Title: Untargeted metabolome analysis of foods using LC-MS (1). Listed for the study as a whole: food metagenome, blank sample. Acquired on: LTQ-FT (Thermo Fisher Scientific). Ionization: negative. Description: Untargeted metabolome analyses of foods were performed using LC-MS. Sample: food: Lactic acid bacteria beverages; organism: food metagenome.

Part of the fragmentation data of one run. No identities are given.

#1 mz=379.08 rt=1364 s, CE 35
| m/z | rel. int. |
|---|---|
| 160.99 | 4 |
| 178.96 | 2 |
| 199.09 | 2 |
| 217.07 | 4 |
| 281.28 | 3 |
| 319.12 | 4 |
| 333.24 | 4 |
| 341.18 | 100 |
| 342.16 | 4 |
| 343.18 | 14 |
| 360.16 | 2 |
| 361.20 | 2 |

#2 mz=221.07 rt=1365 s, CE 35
| m/z | rel. int. |
|---|---|
| 84.85 | 26 |
| 86.97 | 27 |
| 88.99 | 46 |
| 100.93 | 58 |
| 113.00 | 84 |
| 128.89 | 20 |
| 130.99 | 100 |
| 159.00 | 21 |
| 161.04 | 74 |
| 174.98 | 27 |
| 177.10 | 33 |
| 191.09 | 21 |
| 193.15 | 21 |
| 203.05 | 99 |

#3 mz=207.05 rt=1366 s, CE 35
| m/z | rel. int. |
|---|---|
| 160.96 | 100 |
| 162.99 | 6 |
| 179.13 | 2 |
| 189.01 | 4 |

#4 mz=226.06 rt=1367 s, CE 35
| m/z | rel. int. |
|---|---|
| 123.05 | 5 |
| 138.01 | 5 |
| 145.98 | 2 |
| 153.99 | 3 |
| 179.16 | 26 |
| 179.95 | 100 |
| 182.30 | 4 |
| 198.10 | 5 |
| 198.98 | 2 |
| 208.06 | 11 |

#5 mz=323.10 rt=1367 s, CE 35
| m/z | rel. int. |
|---|---|
| 100.93 | 4 |
| 113.07 | 6 |
| 142.99 | 12 |
| 160.99 | 13 |
| 178.94 | 5 |
| 202.97 | 5 |
| 232.48 | 5 |
| 233.10 | 50 |
| 263.05 | 11 |
| 277.15 | 100 |
| 287.03 | 13 |
| 293.07 | 9 |
| 295.02 | 6 |
| 305.10 | 15 |

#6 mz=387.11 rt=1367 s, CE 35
| m/z | rel. int. |
|---|---|
| 329.06 | 2 |
| 341.29 | 14 |
| 342.21 | 100 |
| 369.35 | 6 |
| 370.28 | 3 |

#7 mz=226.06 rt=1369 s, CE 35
| m/z | rel. int. |
|---|---|
| 135.89 | 5 |
| 138.09 | 4 |
| 166.09 | 8 |
| 179.96 | 100 |
| 197.98 | 3 |
| 207.83 | 6 |

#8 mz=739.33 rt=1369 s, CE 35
| m/z | rel. int. |
|---|---|
| 241.18 | 7 |
| 299.15 | 2 |
| 407.40 | 3 |
| 415.35 | 12 |
| 457.35 | 3 |
| 499.37 | 21 |
| 523.27 | 5 |
| 541.35 | 20 |
| 559.39 | 100 |

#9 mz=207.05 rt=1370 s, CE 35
| m/z | rel. int. |
|---|---|
| 128.89 | 3 |
| 161.07 | 100 |
| 163.03 | 4 |
| 179.15 | 2 |
| 189.03 | 3 |

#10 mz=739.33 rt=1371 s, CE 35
| m/z | rel. int. |
|---|---|
| 241.14 | 11 |
| 281.10 | 4 |
| 299.15 | 2 |
| 415.35 | 4 |
| 425.37 | 2 |
| 499.42 | 17 |
| 541.42 | 14 |
| 559.32 | 100 |
| 679.43 | 2 |
| 718.09 | 3 |
| 721.20 | 3 |

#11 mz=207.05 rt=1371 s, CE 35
| m/z | rel. int. |
|---|---|
| 129.00 | 3 |
| 161.05 | 100 |
| 163.05 | 6 |
| 179.10 | 3 |
| 189.04 | 4 |

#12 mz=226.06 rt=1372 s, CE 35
| m/z | rel. int. |
|---|---|
| 140.17 | 4 |
| 178.90 | 27 |
| 180.01 | 100 |
| 183.11 | 3 |
| 198.05 | 5 |
| 208.19 | 8 |

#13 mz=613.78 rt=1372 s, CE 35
| m/z | rel. int. |
|---|---|
| 333.05 | 28 |
| 341.41 | 25 |
| 409.65 | 24 |
| 449.36 | 23 |
| 480.19 | 55 |
| 484.92 | 55 |
| 506.01 | 76 |
| 524.04 | 78 |
| 547.00 | 23 |
| 553.68 | 25 |
| 567.52 | 32 |
| 569.02 | 82 |
| 577.82 | 100 |
| 604.49 | 81 |

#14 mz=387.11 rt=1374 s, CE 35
| m/z | rel. int. |
|---|---|
| 161.02 | 2 |
| 341.13 | 100 |

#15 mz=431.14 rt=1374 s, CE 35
| m/z | rel. int. |
|---|---|
| 160.93 | 6 |
| 179.02 | 3 |
| 341.14 | 100 |

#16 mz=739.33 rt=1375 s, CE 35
| m/z | rel. int. |
|---|---|
| 241.08 | 8 |
| 281.13 | 3 |
| 299.15 | 2 |
| 415.40 | 5 |
| 499.41 | 14 |
| 523.43 | 3 |
| 541.47 | 19 |
| 559.44 | 100 |

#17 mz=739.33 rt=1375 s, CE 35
| m/z | rel. int. |
|---|---|
| 241.25 | 7 |
| 281.17 | 4 |
| 299.15 | 6 |
| 300.29 | 4 |
| 408.61 | 3 |
| 464.37 | 4 |
| 499.30 | 4 |
| 500.34 | 16 |
| 523.19 | 4 |
| 541.43 | 16 |
| 542.39 | 25 |
| 559.41 | 69 |
| 560.44 | 100 |
| 680.60 | 4 |

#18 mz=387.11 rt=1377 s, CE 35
| m/z | rel. int. |
|---|---|
| 161.13 | 4 |
| 341.14 | 100 |
| 369.33 | 3 |

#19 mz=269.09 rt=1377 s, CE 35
| m/z | rel. int. |
|---|---|
| 88.88 | 49 |
| 118.90 | 2 |
| 142.89 | 4 |
| 161.04 | 7 |
| 178.90 | 100 |
| 239.04 | 2 |
| 251.14 | 3 |

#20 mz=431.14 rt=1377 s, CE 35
| m/z | rel. int. |
|---|---|
| 160.97 | 6 |
| 179.04 | 3 |
| 341.22 | 100 |

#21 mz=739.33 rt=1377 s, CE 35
| m/z | rel. int. |
|---|---|
| 241.22 | 10 |
| 242.13 | 5 |
| 281.13 | 2 |
| 415.35 | 4 |
| 479.57 | 2 |
| 499.34 | 11 |
| 500.44 | 12 |
| 524.22 | 5 |
| 541.38 | 10 |
| 542.33 | 16 |
| 559.28 | 30 |
| 560.44 | 100 |
| 609.24 | 4 |
| 722.37 | 4 |

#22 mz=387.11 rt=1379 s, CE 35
| m/z | rel. int. |
|---|---|
| 160.99 | 2 |
| 341.19 | 100 |

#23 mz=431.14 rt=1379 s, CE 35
| m/z | rel. int. |
|---|---|
| 161.01 | 5 |
| 341.14 | 100 |

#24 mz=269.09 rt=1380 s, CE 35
| m/z | rel. int. |
|---|---|
| 88.93 | 47 |
| 118.79 | 3 |
| 143.07 | 6 |
| 160.91 | 8 |
| 178.91 | 100 |
| 209.15 | 2 |
| 223.06 | 2 |
| 239.01 | 3 |
| 251.16 | 3 |

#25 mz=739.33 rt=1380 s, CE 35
| m/z | rel. int. |
|---|---|
| 241.09 | 7 |
| 242.17 | 7 |
| 259.22 | 3 |
| 416.41 | 9 |
| 426.38 | 2 |
| 499.27 | 17 |
| 500.29 | 17 |
| 524.39 | 3 |
| 541.60 | 9 |
| 542.37 | 19 |
| 559.50 | 56 |
| 560.34 | 100 |
| 704.50 | 2 |
| 710.08 | 2 |

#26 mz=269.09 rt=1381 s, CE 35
| m/z | rel. int. |
|---|---|
| 88.86 | 42 |
| 118.98 | 3 |
| 143.04 | 4 |
| 161.03 | 5 |
| 179.00 | 100 |
| 223.02 | 2 |
| 251.06 | 3 |

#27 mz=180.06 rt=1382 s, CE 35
| m/z | rel. int. |
|---|---|
| 88.98 | 22 |
| 89.99 | 39 |
| 100.88 | 39 |
| 114.06 | 18 |
| 120.02 | 77 |
| 132.01 | 21 |
| 135.83 | 59 |
| 144.07 | 95 |
| 149.03 | 24 |
| 149.90 | 100 |
| 152.08 | 64 |
| 161.41 | 16 |
| 162.04 | 69 |
| 164.98 | 19 |

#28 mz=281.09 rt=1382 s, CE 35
| m/z | rel. int. |
|---|---|
| 100.90 | 3 |
| 112.90 | 3 |
| 179.06 | 3 |
| 191.04 | 2 |
| 207.03 | 4 |
| 221.10 | 5 |
| 235.06 | 100 |
| 236.96 | 4 |
| 253.36 | 3 |
| 263.18 | 4 |

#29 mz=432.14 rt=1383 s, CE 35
| m/z | rel. int. |
|---|---|
| 160.99 | 3 |
| 162.08 | 2 |
| 239.17 | 3 |
| 269.87 | 3 |
| 273.93 | 2 |
| 341.17 | 49 |
| 342.20 | 100 |
| 385.40 | 3 |
| 414.10 | 4 |

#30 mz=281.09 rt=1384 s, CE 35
| m/z | rel. int. |
|---|---|
| 113.01 | 2 |
| 119.02 | 3 |
| 136.93 | 2 |
| 141.06 | 3 |
| 160.98 | 4 |
| 190.96 | 7 |
| 203.03 | 3 |
| 207.14 | 7 |
| 209.17 | 4 |
| 220.93 | 7 |
| 235.05 | 100 |
| 237.16 | 3 |
| 253.13 | 3 |
| 263.10 | 9 |

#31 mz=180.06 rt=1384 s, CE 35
| m/z | rel. int. |
|---|---|
| 88.94 | 61 |
| 89.96 | 30 |
| 100.93 | 17 |
| 109.94 | 7 |
| 119.06 | 31 |
| 119.80 | 27 |
| 123.89 | 7 |
| 135.99 | 23 |
| 137.91 | 9 |
| 143.26 | 11 |
| 144.15 | 34 |
| 150.09 | 14 |
| 152.04 | 32 |
| 161.89 | 100 |

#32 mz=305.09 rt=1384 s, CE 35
| m/z | rel. int. |
|---|---|
| 143.08 | 20 |
| 158.80 | 16 |
| 160.99 | 26 |
| 177.05 | 23 |
| 178.83 | 29 |
| 184.85 | 20 |
| 209.05 | 30 |
| 215.14 | 18 |
| 231.12 | 18 |
| 233.21 | 18 |
| 245.16 | 28 |
| 259.13 | 100 |
| 261.09 | 34 |
| 287.04 | 56 |

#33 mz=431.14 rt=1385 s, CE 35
| m/z | rel. int. |
|---|---|
| 161.05 | 8 |
| 179.09 | 3 |
| 179.97 | 2 |
| 231.77 | 4 |
| 251.07 | 2 |
| 259.90 | 2 |
| 315.43 | 3 |
| 341.14 | 70 |
| 342.23 | 100 |
| 396.37 | 4 |
| 402.27 | 4 |

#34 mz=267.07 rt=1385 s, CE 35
| m/z | rel. int. |
|---|---|
| 86.94 | 3 |
| 135.00 | 3 |
| 161.16 | 6 |
| 177.08 | 10 |
| 179.02 | 8 |
| 195.08 | 4 |
| 205.05 | 6 |
| 207.06 | 9 |
| 219.08 | 3 |
| 221.06 | 100 |
| 223.10 | 13 |
| 237.10 | 6 |
| 238.95 | 4 |
| 249.02 | 14 |

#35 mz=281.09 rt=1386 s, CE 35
| m/z | rel. int. |
|---|---|
| 100.90 | 7 |
| 130.89 | 2 |
| 142.90 | 4 |
| 161.08 | 3 |
| 179.03 | 2 |
| 191.16 | 5 |
| 203.16 | 2 |
| 207.26 | 9 |
| 221.05 | 8 |
| 235.11 | 100 |
| 237.07 | 10 |
| 251.20 | 4 |
| 253.27 | 3 |
| 263.13 | 4 |

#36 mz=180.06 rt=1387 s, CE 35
| m/z | rel. int. |
|---|---|
| 70.72 | 11 |
| 88.93 | 21 |
| 89.93 | 31 |
| 101.03 | 10 |
| 102.05 | 19 |
| 113.91 | 35 |
| 119.09 | 15 |
| 120.02 | 30 |
| 130.73 | 12 |
| 132.05 | 13 |
| 144.01 | 70 |
| 149.58 | 12 |
| 152.03 | 24 |
| 161.92 | 100 |

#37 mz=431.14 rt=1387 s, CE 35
| m/z | rel. int. |
|---|---|
| 161.02 | 5 |
| 178.93 | 5 |
| 341.17 | 91 |
| 342.14 | 100 |
| 396.24 | 3 |

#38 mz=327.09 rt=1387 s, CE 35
| m/z | rel. int. |
|---|---|
| 139.06 | 3 |
| 165.00 | 17 |
| 207.02 | 20 |
| 241.10 | 17 |
| 258.98 | 5 |
| 309.12 | 100 |

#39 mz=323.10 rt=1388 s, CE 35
| m/z | rel. int. |
|---|---|
| 160.97 | 67 |
| 203.04 | 7 |
| 214.97 | 10 |
| 261.08 | 21 |
| 262.81 | 19 |
| 277.11 | 100 |
| 291.11 | 34 |
| 305.13 | 30 |

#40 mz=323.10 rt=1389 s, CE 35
| m/z | rel. int. |
|---|---|
| 112.91 | 11 |
| 124.98 | 9 |
| 142.97 | 12 |
| 160.97 | 20 |
| 173.03 | 13 |
| 203.03 | 9 |
| 232.99 | 65 |
| 263.01 | 19 |
| 277.13 | 100 |
| 281.14 | 9 |
| 287.08 | 13 |
| 293.24 | 11 |
| 304.49 | 10 |
| 305.22 | 31 |

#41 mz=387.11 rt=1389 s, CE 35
| m/z | rel. int. |
|---|---|
| 342.07 | 100 |
| 369.41 | 2 |

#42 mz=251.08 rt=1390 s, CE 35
| m/z | rel. int. |
|---|---|
| 89.00 | 52 |
| 100.95 | 22 |
| 112.99 | 41 |
| 131.06 | 27 |
| 142.98 | 17 |
| 161.03 | 68 |
| 176.93 | 22 |
| 178.94 | 29 |
| 191.06 | 87 |
| 205.09 | 100 |
| 207.15 | 34 |
| 220.98 | 21 |
| 223.27 | 25 |
| 233.10 | 92 |

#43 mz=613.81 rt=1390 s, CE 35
| m/z | rel. int. |
|---|---|
| 271.19 | 70 |
| 298.41 | 22 |
| 315.92 | 43 |
| 441.46 | 36 |
| 485.00 | 100 |
| 505.17 | 21 |
| 523.48 | 17 |
| 553.12 | 17 |
| 560.53 | 15 |
| 569.34 | 35 |
| 575.75 | 18 |
| 577.52 | 29 |
| 595.24 | 21 |
| 604.45 | 58 |

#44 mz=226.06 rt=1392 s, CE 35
| m/z | rel. int. |
|---|---|
| 135.19 | 3 |
| 141.85 | 2 |
| 153.89 | 2 |
| 164.13 | 3 |
| 166.03 | 2 |
| 179.10 | 11 |
| 180.08 | 100 |
| 180.96 | 3 |
| 182.03 | 11 |
| 184.06 | 3 |
| 190.08 | 8 |
| 198.42 | 10 |
| 208.05 | 3 |

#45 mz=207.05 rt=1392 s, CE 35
| m/z | rel. int. |
|---|---|
| 142.92 | 2 |
| 161.06 | 100 |
| 163.10 | 7 |
| 176.96 | 5 |
| 179.12 | 2 |
| 189.09 | 7 |

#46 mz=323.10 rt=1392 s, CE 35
| m/z | rel. int. |
|---|---|
| 112.89 | 7 |
| 143.02 | 24 |
| 160.95 | 13 |
| 178.88 | 14 |
| 231.94 | 5 |
| 233.05 | 49 |
| 250.99 | 6 |
| 262.90 | 13 |
| 277.08 | 100 |
| 278.97 | 8 |
| 281.03 | 5 |
| 287.12 | 9 |
| 293.07 | 6 |
| 305.21 | 28 |

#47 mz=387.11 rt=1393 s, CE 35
| m/z | rel. int. |
|---|---|
| 341.31 | 19 |
| 342.19 | 100 |
| 343.07 | 2 |
| 369.38 | 2 |

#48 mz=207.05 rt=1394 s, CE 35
| m/z | rel. int. |
|---|---|
| 160.96 | 100 |
| 163.02 | 10 |
| 179.04 | 3 |
| 188.90 | 4 |

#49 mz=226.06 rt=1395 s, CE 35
| m/z | rel. int. |
|---|---|
| 110.92 | 5 |
| 115.99 | 3 |
| 137.89 | 4 |
| 142.01 | 4 |
| 177.13 | 8 |
| 178.94 | 14 |
| 179.98 | 100 |
| 182.04 | 4 |
| 187.87 | 7 |
| 190.20 | 6 |
| 196.20 | 5 |
| 198.16 | 3 |
| 199.25 | 8 |
| 207.98 | 21 |

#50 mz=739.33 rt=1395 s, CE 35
| m/z | rel. int. |
|---|---|
| 345.51 | 17 |
| 415.40 | 24 |
| 499.38 | 41 |
| 541.38 | 34 |
| 559.41 | 100 |
| 612.08 | 9 |
| 721.99 | 12 |

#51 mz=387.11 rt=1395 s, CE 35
| m/z | rel. int. |
|---|---|
| 341.21 | 9 |
| 342.11 | 100 |

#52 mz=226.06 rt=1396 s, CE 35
| m/z | rel. int. |
|---|---|
| 122.13 | 3 |
| 142.11 | 3 |
| 152.04 | 7 |
| 162.28 | 9 |
| 164.92 | 9 |
| 167.91 | 3 |
| 177.06 | 5 |
| 179.18 | 28 |
| 180.00 | 100 |
| 195.00 | 3 |
| 196.30 | 12 |
| 205.79 | 6 |
| 208.15 | 8 |
| 211.09 | 4 |

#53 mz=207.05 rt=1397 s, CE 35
| m/z | rel. int. |
|---|---|
| 161.01 | 100 |
| 162.97 | 4 |
| 176.96 | 2 |
| 179.10 | 3 |
| 189.13 | 6 |

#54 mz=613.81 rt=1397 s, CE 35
| m/z | rel. int. |
|---|---|
| 451.39 | 27 |
| 500.07 | 28 |
| 515.47 | 39 |
| 523.96 | 25 |
| 550.05 | 23 |
| 558.09 | 39 |
| 567.37 | 34 |
| 568.15 | 51 |
| 569.22 | 95 |
| 570.02 | 36 |
| 575.08 | 32 |
| 577.44 | 100 |
| 595.11 | 82 |
| 605.31 | 69 |

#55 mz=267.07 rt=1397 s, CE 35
| m/z | rel. int. |
|---|---|
| 86.94 | 6 |
| 88.65 | 3 |
| 177.12 | 11 |
| 179.03 | 9 |
| 195.06 | 3 |
| 206.99 | 7 |
| 208.93 | 4 |
| 219.20 | 5 |
| 221.11 | 100 |
| 223.02 | 6 |
| 239.09 | 5 |
| 249.13 | 14 |
| 250.32 | 3 |

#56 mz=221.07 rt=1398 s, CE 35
| m/z | rel. int. |
|---|---|
| 84.92 | 33 |
| 86.93 | 18 |
| 88.97 | 24 |
| 100.97 | 46 |
| 111.04 | 19 |
| 113.00 | 72 |
| 128.99 | 35 |
| 130.99 | 100 |
| 142.98 | 17 |
| 148.79 | 22 |
| 161.00 | 58 |
| 177.09 | 29 |
| 191.07 | 18 |
| 202.98 | 82 |

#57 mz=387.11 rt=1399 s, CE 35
| m/z | rel. int. |
|---|---|
| 341.15 | 100 |

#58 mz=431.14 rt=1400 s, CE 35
| m/z | rel. int. |
|---|---|
| 161.01 | 7 |
| 179.01 | 2 |
| 341.13 | 100 |

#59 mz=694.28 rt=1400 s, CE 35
| m/z | rel. int. |
|---|---|
| 288.17 | 100 |
| 675.42 | 5 |
| 676.50 | 4 |

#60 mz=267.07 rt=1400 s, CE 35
| m/z | rel. int. |
|---|---|
| 86.99 | 5 |
| 160.98 | 5 |
| 163.16 | 2 |
| 177.07 | 5 |
| 179.16 | 3 |
| 194.99 | 5 |
| 207.04 | 8 |
| 221.06 | 100 |
| 231.04 | 2 |
| 239.01 | 5 |
| 249.08 | 7 |
